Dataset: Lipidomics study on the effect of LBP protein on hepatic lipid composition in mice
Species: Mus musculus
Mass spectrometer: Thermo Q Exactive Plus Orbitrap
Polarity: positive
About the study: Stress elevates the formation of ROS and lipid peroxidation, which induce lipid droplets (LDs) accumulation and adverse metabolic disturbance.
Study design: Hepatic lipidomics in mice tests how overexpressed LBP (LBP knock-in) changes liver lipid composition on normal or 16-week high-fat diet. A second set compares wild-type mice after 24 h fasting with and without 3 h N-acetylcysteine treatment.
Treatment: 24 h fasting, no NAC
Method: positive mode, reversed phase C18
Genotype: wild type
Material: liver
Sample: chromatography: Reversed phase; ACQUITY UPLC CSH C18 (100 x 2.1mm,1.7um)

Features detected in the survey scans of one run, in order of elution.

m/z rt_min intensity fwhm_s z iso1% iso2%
858.7903 16.94 7.9e6 4 1 56 -
1004.8605 16.94 7.7e6 7 1 59 -
933.7843 16.94 5.2e6 7 1 66 -
966.8474 16.94 4.9e6 10 1 66 -
1012.9259 16.94 4.1e6 11 - - -
599.5030 16.94 3.3e6 13 - - -
1174.9937 16.94 2.9e6 9 1 83 -
232.7065 16.94 1.8e6 5 - - -
1098.9622 16.96 5.7e6 5 1 70 -
1030.8796 16.96 3.2e6 4 - - -
881.7544 16.98 1.5e7 18 1 48 -
907.7712 16.98 1.2e7 15 - - -
1201.0075 16.98 3.2e6 6 - - -
999.9135 16.98 2.7e6 11 - - -
1148.9770 16.98 2.7e6 8 - - -
856.7429 16.98 1.4e6 9 - - -
591.5335 17.00 8.6e6 4 1 36 -
301.2306 17.00 5.2e6 4 - - -
1750.5823 17.00 2.7e6 6 - - -
959.8002 17.00 2.1e6 7 - - -
238.7088 17.00 1.9e6 5 - - -
1024.9223 17.00 1.5e6 6 - - -
218.6934 17.00 1.4e6 10 - - -
934.8763 17.01 6.9e6 8 1 49 -
222.7006 17.01 4.9e6 5 - - -
222.9516 17.01 3.1e6 5 - - -
617.5502 17.01 3.1e6 6 - - -
587.5396 17.01 2.9e6 3 - - -
564.5422 17.01 1.8e6 6 - - -
1038.9382 17.01 1.5e6 6 - - -
680.4802 17.01 1.1e6 9 - - -
1006.8768 17.03 9.9e6 8 1 57 -
561.5227 17.03 4.6e6 4 - - -
792.7786 17.03 4.1e6 7 - - -
229.2044 17.03 3.6e6 7 - - -
793.7813 17.03 3.3e6 4 - - -
775.7522 17.03 2.5e6 5 - - -
563.5383 17.03 2.5e6 8 - - -
843.7775 17.03 2.4e6 3 - - -
229.4555 17.03 2.4e6 6 - - -
1134.9386 17.03 2.0e6 5 - - -
1469.0142 17.03 1.7e6 8 - - -
538.5262 17.03 1.5e6 5 - - -
816.7037 17.03 1.2e6 6 - - -
968.8615 17.04 1.2e7 4 1 67 -
1177.0084 17.04 1.2e7 7 1 83 -
1000.9272 17.04 7.3e6 6 - - -
766.7629 17.04 5.2e6 3 - - -
749.7380 17.04 3.2e6 5 - - -
627.5345 17.04 2.0e6 5 - - -
1032.8943 17.04 1.8e6 4 - - -
229.4618 17.04 1.4e6 5 - - -
924.7981 17.06 1.7e7 13 1 52 -
870.7538 17.06 1.6e7 9 1 52 -
920.7695 17.06 1.5e7 12 1 71 -
1150.9927 17.06 1.4e7 7 1 76 -
1124.9787 17.06 1.0e7 11 1 75 -
758.5686 17.06 9.6e6 8 1 54 -
846.7523 17.06 9.6e6 10 1 48 -
948.7996 17.06 7.1e6 9 1 75 -
947.7876 17.06 6.5e6 8 - - -
894.7526 17.06 6.4e6 9 1 90 -
806.5681 17.06 4.9e6 15 - - -
760.5819 17.06 4.5e6 13 - - -
951.8184 17.06 4.3e6 8 - - -
844.7382 17.06 3.8e6 12 - - -
810.5996 17.06 3.2e6 6 - - -
868.7389 17.06 2.8e6 17 - - -
786.5993 17.06 2.8e6 13 1 67 -
589.5547 17.06 2.4e6 6 - - -
787.6672 17.06 1.6e6 8 - - -
880.7430 17.06 1.5e6 4 - - -
210.1332 17.06 1.5e6 22 - - -
218.9441 17.06 1.1e6 5 - - -
936.8378 17.08 9.9e6 5 1 87 -
888.8709 17.08 8.4e6 4 1 69 -
269.2257 17.08 5.6e6 6 - - -
914.8894 17.08 5.6e6 5 1 68 -
782.5672 17.08 4.4e6 12 1 69 -
945.7731 17.08 2.8e6 11 - - -
523.4501 17.08 2.2e6 9 - - -
992.8618 17.08 2.1e6 4 - - -
664.4569 17.08 1.7e6 13 - - -
820.7366 17.08 1.6e6 5 - - -
662.5722 17.08 1.2e6 5 - - -
910.8217 17.09 1.7e7 7 1 66 -
988.8686 17.09 2.2e6 5 - - -
935.8022 17.11 7.4e6 9 - - -
1203.0226 17.11 2.6e6 18 - - -
862.7827 17.11 2.3e6 9 - - -
631.5657 17.13 1.3e7 6 1 61 16
226.4549 17.13 1.1e7 6 - - -
226.2113 17.13 1.0e7 6 2 16 -
909.7852 17.13 9.8e6 10 - - -
232.7078 17.13 7.7e6 8 2 23 -
226.4620 17.13 6.7e6 6 - - -
232.9587 17.13 4.8e6 7 - - -
232.7153 17.13 4.1e6 8 - - -
962.8521 17.13 3.4e6 11 - - -
232.9660 17.13 2.7e6 8 - - -
